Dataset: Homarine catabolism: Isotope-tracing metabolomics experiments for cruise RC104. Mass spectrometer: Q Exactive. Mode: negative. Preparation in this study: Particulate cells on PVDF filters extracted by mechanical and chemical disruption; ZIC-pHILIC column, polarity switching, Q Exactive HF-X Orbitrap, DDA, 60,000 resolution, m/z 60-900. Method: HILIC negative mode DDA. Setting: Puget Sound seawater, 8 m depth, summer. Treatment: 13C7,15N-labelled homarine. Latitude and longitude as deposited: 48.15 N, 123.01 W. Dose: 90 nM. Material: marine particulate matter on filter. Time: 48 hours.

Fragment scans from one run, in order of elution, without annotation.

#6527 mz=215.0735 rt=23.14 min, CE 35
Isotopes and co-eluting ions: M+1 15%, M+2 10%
above 25% of base peak: 215.0735
below 25%: 65.9570; 66.9648; 74.9925; 92.0493; 93.0526; 138.0384; 139.0419; 142.9963; 143.9996; 144.0081; 147.0999; 148.9609; 149.1154; 158.0073; 174.9402; 188.9535; 192.9510

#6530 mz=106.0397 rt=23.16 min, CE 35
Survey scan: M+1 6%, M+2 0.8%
above 25% of base peak: 106.0398
below 25%: 64.0180; 65.0132; 79.0287; 84.1014; 89.9585; 89.9853; 91.0352

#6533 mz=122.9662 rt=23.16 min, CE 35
above 25% of base peak: 56.9945; 59.9840; 81.0445
below 25%: 58.0286; 60.9524; 64.0180; 65.0132; 66.0085; 67.0290; 68.0129; 79.0288; 82.0287; 95.0124; 95.0239; 95.0601; 96.0190; 96.0442; 122.9667

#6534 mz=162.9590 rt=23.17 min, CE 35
above 25% of base peak: 56.9945; 122.9664; 140.9771
below 25%: 65.0133; 82.0398; 96.9871; 120.0556; 121.0396; 121.0508; 136.0506; 162.9592

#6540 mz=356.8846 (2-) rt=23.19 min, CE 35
above 25% of base peak: 74.9925; 140.9645; 188.9385; 246.9296; 294.9033; 336.8884; 356.8842; 400.8676
below 25%: 180.9571; 206.9364; 206.9490; 224.9474; 312.9001; 312.9148; 352.8943; 378.8749; 506.8312; 612.7959

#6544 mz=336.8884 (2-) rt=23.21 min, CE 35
above 25% of base peak: 140.9646; 188.9385; 246.9296; 336.8865; 400.8674
below 25%: 56.9945; 74.9927; 158.9754; 190.9430; 206.9492; 214.9198; 247.9307; 294.9031; 312.9137; 352.8935; 378.8725; 458.8569; 484.8390

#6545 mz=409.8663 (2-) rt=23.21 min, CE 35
above 25% of base peak: 74.9925; 188.9386; 246.9296; 378.8733; 389.8704; 400.8676; 409.8665
below 25%: 140.9643; 206.9493; 219.6882; 294.9033; 312.9145; 352.8945; 390.3713; 396.8816; 398.8748; 418.8660; 506.8318

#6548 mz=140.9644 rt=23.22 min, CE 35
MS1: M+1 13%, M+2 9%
above 25% of base peak: 74.9925

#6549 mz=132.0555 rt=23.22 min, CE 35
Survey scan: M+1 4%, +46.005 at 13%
above 25% of base peak: 67.0289; 91.0289; 105.0445; 132.0556
below 25%: 50.0024; 64.0180; 65.0133; 77.0133; 81.0445; 90.0165; 90.0335

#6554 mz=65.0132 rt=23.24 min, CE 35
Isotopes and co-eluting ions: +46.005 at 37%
above 25% of base peak: 65.0133
below 25%: 64.0054

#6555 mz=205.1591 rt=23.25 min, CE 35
above 25% of base peak: 205.1591
below 25%: 56.9945; 59.0126; 59.9840; 65.0132; 65.9972; 82.0398; 109.0396; 119.0237; 121.0394; 134.0347; 135.0554; 136.0505; 138.9132; 148.0506; 160.0508; 164.0453; 178.0613

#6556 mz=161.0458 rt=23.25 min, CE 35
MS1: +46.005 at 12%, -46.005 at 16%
above 25% of base peak: 56.9945; 122.9663; 140.9770
below 25%: 96.9870; 121.0507

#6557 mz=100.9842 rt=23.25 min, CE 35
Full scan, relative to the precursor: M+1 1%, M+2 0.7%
above 25% of base peak: 56.9945; 60.9918
below 25%: 58.0285; 59.0420; 59.0739; 65.9066; 69.9282; 74.9925

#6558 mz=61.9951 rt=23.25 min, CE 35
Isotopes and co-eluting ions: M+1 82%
above 25% of base peak: 61.9871; 61.9952
below 25%: 60.9920

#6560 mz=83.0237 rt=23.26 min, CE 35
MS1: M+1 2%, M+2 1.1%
above 25% of base peak: 83.0238
below 25%: 65.0132; 65.9972; 68.0003

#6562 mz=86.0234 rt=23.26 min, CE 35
above 25% of base peak: 86.0235
below 25%: 52.0278; 57.9922; 58.0286; 59.0126; 62.9186; 68.0130; 78.9050

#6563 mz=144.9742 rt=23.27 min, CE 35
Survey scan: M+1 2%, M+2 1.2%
above 25% of base peak: 118.0399
below 25%: 56.9945; 64.0181; 66.9815; 68.0219; 77.0133; 104.0240; 119.0111; 124.9415

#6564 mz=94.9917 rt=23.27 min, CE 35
above 25% of base peak: 76.9688; 94.9918
below 25%: 50.0024; 67.0289; 68.0129; 78.9176

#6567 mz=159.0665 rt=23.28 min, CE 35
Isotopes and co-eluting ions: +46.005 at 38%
above 25% of base peak: 65.0132; 74.9925; 78.9176; 106.0398; 132.0555; 159.0666
below 25%: 78.9577; 89.0132; 90.9700; 91.0289; 92.9661; 116.0242; 118.0398; 118.9408; 119.0477; 132.0192; 133.0395; 140.9645

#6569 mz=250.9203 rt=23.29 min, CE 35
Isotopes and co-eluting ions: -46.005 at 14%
above 25% of base peak: 74.9925; 188.9386
below 25%: 56.9946; 75.9933; 76.9901; 140.9646; 156.9420; 158.9752; 206.9368; 206.9492; 220.0126; 224.9473; 246.9296

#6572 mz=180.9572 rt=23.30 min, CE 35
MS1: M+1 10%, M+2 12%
above 25% of base peak: 74.9925; 140.9644
below 25%: 158.9751; 180.9572

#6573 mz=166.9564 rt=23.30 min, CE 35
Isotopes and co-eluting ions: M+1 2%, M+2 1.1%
above 25% of base peak: 82.0398; 122.9663; 140.9769
below 25%: 56.9942

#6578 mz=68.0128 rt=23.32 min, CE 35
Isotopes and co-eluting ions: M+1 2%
above 25% of base peak: 50.0024; 68.0129
below 25%: 65.9973

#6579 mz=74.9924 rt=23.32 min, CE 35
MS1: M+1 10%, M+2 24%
above 25% of base peak: 74.9925
below 25%: 57.9921; 59.9661; 72.9919

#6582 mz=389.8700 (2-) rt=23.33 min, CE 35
above 25% of base peak: 188.9385; 246.9295; 294.9034; 312.9146; 352.8941; 378.8729; 389.8704; 400.8676
below 25%: 140.9646; 206.9493; 334.8965; 356.9046; 376.8803; 396.8833; 398.8751; 458.8586; 484.8392; 506.8328

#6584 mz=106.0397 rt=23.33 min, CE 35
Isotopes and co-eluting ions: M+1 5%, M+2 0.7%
above 25% of base peak: 106.0398
below 25%: 64.0180; 65.0132; 79.0289

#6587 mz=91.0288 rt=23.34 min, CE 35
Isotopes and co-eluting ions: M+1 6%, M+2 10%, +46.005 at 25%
above 25% of base peak: 91.0289
below 25%: 50.0024; 59.9660; 64.0054; 64.0180; 65.0133; 66.9037; 74.9896; 83.0118; 83.0632

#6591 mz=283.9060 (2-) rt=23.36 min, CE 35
above 25% of base peak: 74.9925; 140.9644; 158.9752; 188.9385; 206.9493; 246.9294; 294.9032; 400.8674
below 25%: 56.9945; 141.9650; 228.9312; 250.9399; 272.9219; 283.9063; 312.9143; 352.8936; 356.9037; 378.8730

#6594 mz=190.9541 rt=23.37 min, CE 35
above 25% of base peak: 56.9945; 65.0133; 65.9972; 82.0397; 84.9894; 106.0398; 121.0395; 122.0348; 134.0349; 148.0505; 149.0457; 164.0457
below 25%: 83.0237; 105.0446; 109.0394; 137.0344; 146.0347; 188.9384

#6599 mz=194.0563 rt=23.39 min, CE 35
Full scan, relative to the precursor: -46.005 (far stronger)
above 25% of base peak: 65.0132; 65.9972; 68.0128; 82.0286; 82.0398; 83.0239; 98.0235; 109.0395; 111.0186; 123.0552; 125.0345; 136.0506; 137.0348; 149.0349; 152.0458; 153.0293; 167.0454; 194.0561
